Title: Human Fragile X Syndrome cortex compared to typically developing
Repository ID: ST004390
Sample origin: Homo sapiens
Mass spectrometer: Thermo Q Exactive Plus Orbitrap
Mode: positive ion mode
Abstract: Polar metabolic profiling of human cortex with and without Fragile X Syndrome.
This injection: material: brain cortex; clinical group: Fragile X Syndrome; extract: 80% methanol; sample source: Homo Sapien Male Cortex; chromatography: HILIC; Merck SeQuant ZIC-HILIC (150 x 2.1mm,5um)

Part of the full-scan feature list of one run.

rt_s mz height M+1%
125 184.133 8.1e4 -
125 201.160 7.1e4 -
125 187.096 6.3e4 -
127 368.229 4.9e5 16
127 297.154 4.7e5 -
127 308.091 1.1e5 -
127 520.276 8.8e4 -
127 214.144 8.4e4 -
127 413.239 6.2e4 -
128 125.107 2.0e5 -
128 460.238 1.3e5 -
128 362.151 7.5e4 -
128 465.212 6.8e4 -
128 187.107 6.3e4 -
130 260.185 1.6e5 -
130 440.250 1.2e5 -
130 199.144 8.4e4 -
130 520.313 7.8e4 -
130 277.105 6.6e4 -
130 297.242 4.1e4 -
131 126.091 4.5e5 -
131 156.102 2.6e5 -
131 138.091 1.3e5 -
131 274.176 1.0e5 -
131 235.111 1.0e5 -
131 213.094 9.8e4 -
131 237.196 9.3e4 -
131 345.213 8.3e4 -
131 140.107 7.7e4 -
131 163.123 7.1e4 -
131 165.112 5.7e4 -
133 136.076 1.4e5 -
133 240.180 1.3e5 -
133 222.079 1.2e5 -
133 190.053 8.8e4 -
133 215.094 6.4e4 -
133 383.228 5.9e4 -
133 813.683 4.4e4 -
134 237.123 4.6e5 -
134 330.202 4.3e5 19
134 300.192 1.7e5 -
134 174.112 1.6e5 -
134 366.212 5.4e4 -
134 787.959 4.8e4 -
134 221.075 4.3e4 -
135 212.087 1.2e5 -
135 202.053 9.3e4 -
137 279.093 4.8e5 -
137 217.104 3.8e5 -
137 530.529 2.9e5 -
137 168.069 2.4e5 -
137 233.078 1.9e5 -
137 449.348 9.8e4 -
137 129.066 8.7e4 -
137 134.060 7.4e4 -
137 146.060 6.0e4 -
137 174.076 4.9e4 -
137 119.049 3.9e4 -
138 162.058 5.3e5 10
138 112.076 1.1e5 -
138 212.106 1.1e5 -
138 137.046 6.7e4 -
138 139.050 6.2e4 -
138 120.089 5.8e4 -
138 212.081 5.6e4 -
138 416.212 5.3e4 -
138 118.091 4.9e4 -
140 267.134 4.4e5 -
140 172.112 3.4e5 -
140 149.074 1.3e5 -
140 469.175 1.1e5 -
140 186.058 8.5e4 -
140 206.154 7.9e4 -
140 238.126 7.5e4 -
140 83.086 7.5e4 -
140 350.171 6.7e4 -
140 145.134 4.9e4 -
140 178.107 4.0e4 -
141 304.186 6.1e4 -
141 101.116 4.7e4 -
141 254.131 4.4e4 -
143 144.102 1.1e5 -
143 299.350 8.4e4 -
143 124.043 7.4e4 -
143 423.260 7.0e4 -
143 130.123 6.0e4 -
143 222.112 4.9e4 -
143 313.121 4.2e4 -
144 130.050 3.5e5 -
144 98.060 1.7e5 -
144 287.100 1.3e5 -
144 248.091 9.1e4 -
144 166.053 6.4e4 -
144 253.216 4.6e4 -
144 278.247 4.6e4 -
144 198.185 4.4e4 -
146 190.107 3.6e5 -
146 266.121 3.1e5 -
146 232.190 2.4e5 -
146 197.081 1.7e5 -
